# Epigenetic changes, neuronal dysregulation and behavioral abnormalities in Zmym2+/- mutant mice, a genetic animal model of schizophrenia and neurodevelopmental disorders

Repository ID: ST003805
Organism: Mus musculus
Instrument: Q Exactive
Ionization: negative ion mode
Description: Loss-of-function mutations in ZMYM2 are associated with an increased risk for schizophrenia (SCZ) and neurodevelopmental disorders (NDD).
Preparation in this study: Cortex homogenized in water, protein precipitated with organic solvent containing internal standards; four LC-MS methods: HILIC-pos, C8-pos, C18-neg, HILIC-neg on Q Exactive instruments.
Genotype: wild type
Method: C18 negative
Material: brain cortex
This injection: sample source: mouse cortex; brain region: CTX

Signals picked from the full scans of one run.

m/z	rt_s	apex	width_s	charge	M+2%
146.962	316	3.6e5	2	-	-
122.976	319	8.0e5	34	-	-
172.991	319	2.1e6	10	-	-
88.988	319	8.4e5	9	-	-
129.976	319	4.8e5	3	-	-
140.986	320	6.8e5	5	-	-
103.920	320	4.8e5	6	-	-
87.925	320	4.7e5	4	-	-
117.019	320	3.6e5	2	-	-
129.976	322	4.3e5	2	-	-
146.962	322	4.0e5	7	-	-
129.976	323	4.5e5	1	-	-
140.986	324	7.1e5	8	-	-
117.019	324	3.4e5	3	-	-
103.920	324	4.1e5	2	-	-
129.976	326	4.3e5	2	-	-
146.962	327	3.8e5	3	-	-
172.991	328	2.0e6	11	-	-
87.925	328	5.0e5	8	-	-
129.976	328	4.6e5	3	-	-
146.962	328	4.1e5	2	-	-
122.976	328	7.9e5	14	-	-
103.920	328	4.6e5	4	-	-
117.019	328	3.6e5	2	-	-
87.925	329	4.9e5	3	-	-
98.956	330	7.2e5	2	-	-
129.976	331	4.6e5	2	-	-
146.962	331	4.0e5	4	-	-
88.988	332	8.0e5	4	-	-
98.956	332	6.8e5	1	-	-
87.925	333	4.8e5	3	-	-
129.976	333	4.5e5	2	-	-
140.986	333	7.3e5	2	-	-
98.956	333	6.7e5	2	-	-
103.920	333	4.6e5	7	-	-
117.019	333	3.7e5	5	-	-
98.956	335	6.8e5	1	-	-
140.986	335	6.8e5	1	-	-
98.956	336	7.8e5	11	-	-
146.962	338	4.2e5	5	-	-
174.956	340	2.0e6	572	-	-
140.986	340	7.2e5	5	-	-
87.925	340	4.8e5	8	-	-
122.976	340	8.0e5	9	-	-
103.920	340	4.5e5	4	-	-
146.962	340	3.5e5	3	-	-
140.986	341	6.6e5	4	-	-
103.920	341	4.5e5	5	-	-
146.962	343	3.7e5	3	-	-
88.988	343	7.4e5	3	-	-
89.024	344	1.1e6	24	-	-
88.988	345	8.7e5	3	-	-
140.986	345	7.5e5	3	-	-
129.976	345	5.3e5	12	-	-
146.962	345	4.0e5	3	-	-
122.976	347	7.9e5	4	-	-
103.920	347	4.5e5	2	-	-
98.956	348	7.0e5	2	-	-
87.925	348	5.3e5	5	-	-
117.019	348	4.0e5	25	-	-
129.976	349	5.1e5	5	-	-
146.962	349	3.9e5	3	-	-
157.970	349	3.4e5	555	-	-
187.097	349	2.6e5	60	-	-
188.986	350	6.6e5	580	-	-
231.894	350	5.7e5	560	-	-
122.976	350	8.2e5	6	-	-
146.962	352	3.8e5	3	-	-
89.024	353	1.0e6	4	-	-
103.920	353	4.6e5	11	-	-
140.986	353	7.3e5	4	-	-
87.925	353	5.2e5	16	-	-
129.976	353	4.9e5	2	-	-
89.024	357	1.0e6	4	-	-
122.976	358	8.3e5	8	-	-
88.988	358	7.7e5	2	-	-
140.986	358	6.9e5	3	-	-
129.976	358	5.1e5	6	-	-
146.962	358	3.6e5	5	-	-
146.962	360	3.8e5	3	-	-
89.024	361	1.1e6	2	-	-
88.988	361	7.7e5	3	-	-
249.022	361	3.5e5	54	-	-
98.956	362	7.1e5	9	-	-
103.920	362	4.1e5	5	-	-
146.962	362	3.6e5	2	-	-
129.976	362	4.4e5	1	-	-
89.024	362	1.0e6	2	-	-
140.986	363	6.9e5	5	-	-
146.962	366	3.5e5	4	-	-
89.024	368	1.0e6	14	-	-
122.976	369	8.3e5	7	-	-
88.988	369	7.9e5	4	-	-
140.986	369	7.4e5	1	-	-
87.925	369	5.1e5	8	-	-
146.962	369	3.8e5	5	-	-
129.976	369	4.8e5	4	-	-
103.920	369	4.3e5	6	-	-
117.019	369	3.7e5	8	-	-
129.976	372	4.9e5	4	-	-
88.988	375	6.9e5	4	-	-
129.976	375	4.8e5	2	-	-
146.962	375	3.9e5	3	-	-
98.956	376	6.3e5	1	-	-
129.976	377	4.6e5	3	-	-
98.956	380	6.6e5	6	-	-
103.920	380	4.3e5	10	-	-
146.962	380	3.6e5	4	-	-
89.024	380	1.0e6	10	-	-
88.988	380	7.2e5	3	-	-
140.986	380	6.8e5	2	-	-
129.976	380	5.2e5	4	-	-
87.925	380	4.8e5	25	-	-
146.962	381	3.9e5	2	-	-
146.962	383	3.8e5	1	-	-
122.976	384	8.8e5	18	-	-
103.920	384	4.4e5	4	-	-
117.019	384	3.9e5	10	-	-
146.962	384	3.9e5	4	-	-
109.004	385	7.2e5	3	-	-
98.956	385	6.6e5	7	-	-
140.986	386	6.4e5	2	-	-
129.976	386	4.9e5	5	-	-
117.019	386	3.8e5	3	-	-
140.986	388	6.4e5	2	-	-
129.976	389	4.8e5	2	-	-
117.019	389	3.7e5	2	-	-
109.004	391	7.0e5	1	-	-
140.986	391	6.1e5	1	-	-
117.019	391	3.6e5	5	-	-
89.024	392	9.9e5	10	-	-
140.986	392	6.3e5	1	-	-
122.976	393	8.7e5	8	-	-
146.962	393	3.9e5	5	-	-
109.004	394	7.4e5	6	-	-
146.962	394	4.0e5	3	-	-
172.991	395	2.1e6	100	-	-
140.986	395	7.1e5	3	-	-
122.976	395	8.9e5	7	-	-
191.946	395	8.1e5	556	-	-
88.988	395	7.3e5	5	-	-
129.976	395	5.3e5	9	-	-
98.956	396	6.7e5	31	-	-
140.986	397	6.7e5	1	-	-
117.019	397	3.8e5	5	-	-
89.024	399	9.8e5	3	-	-
140.986	399	6.0e5	3	-	-
109.004	401	8.0e5	2	-	-
88.988	401	6.9e5	5	-	-
129.976	401	5.1e5	5	-	-
87.925	401	4.7e5	5	-	-
146.962	401	3.4e5	5	-	-
117.019	402	3.9e5	5	-	-
87.925	403	4.6e5	2	-	-
88.988	405	7.3e5	2	-	-
140.986	405	6.5e5	5	-	-
103.920	405	4.5e5	80	-	-
146.962	405	3.8e5	5	-	-
143.915	405	2.3e5	541	-	-
75.008	405	2.3e5	379	-	-
89.024	405	1.0e6	13	-	-
109.004	405	8.5e5	3	-	-
129.976	405	5.6e5	7	-	-
140.986	406	6.6e5	7	-	-
146.962	409	3.4e5	2	-	-
88.988	409	6.4e5	2	-	-
87.925	409	4.9e5	8	-	-
146.962	411	3.2e5	1	-	-
88.988	412	6.5e5	3	-	-
146.962	412	3.5e5	1	-	-
146.962	413	4.1e5	3	-	-
87.925	413	4.6e5	11	-	-
109.004	414	9.5e5	10	-	-
140.986	414	6.1e5	2	-	-
129.976	414	4.8e5	5	-	-
140.986	415	6.5e5	2	-	-
117.019	415	4.0e5	12	-	-
88.988	415	6.9e5	3	-	-
140.986	417	6.6e5	7	-	-
89.024	418	9.6e5	5	-	-
109.004	418	9.1e5	2	-	-
88.988	418	6.4e5	3	-	-
146.962	418	3.6e5	3	-	-
117.019	418	4.0e5	5	-	-
129.976	422	4.9e5	3	-	-
89.024	422	1.0e6	31	-	-
88.988	422	6.9e5	5	-	-
117.019	422	4.3e5	1	-	-
146.962	422	3.2e5	2	-	-
117.019	423	3.8e5	1	-	-
140.986	423	6.5e5	1	-	-
109.004	423	1.0e6	3	-	-
98.956	423	6.1e5	2	-	-
87.925	423	4.7e5	1	-	-
146.962	423	3.5e5	2	-	-
96.969	424	2.8e5	12	-	-
129.976	424	5.1e5	1	-	-
117.019	425	3.9e5	3	-	-
109.004	425	9.7e5	1	-	-
140.986	425	6.7e5	4	-	-
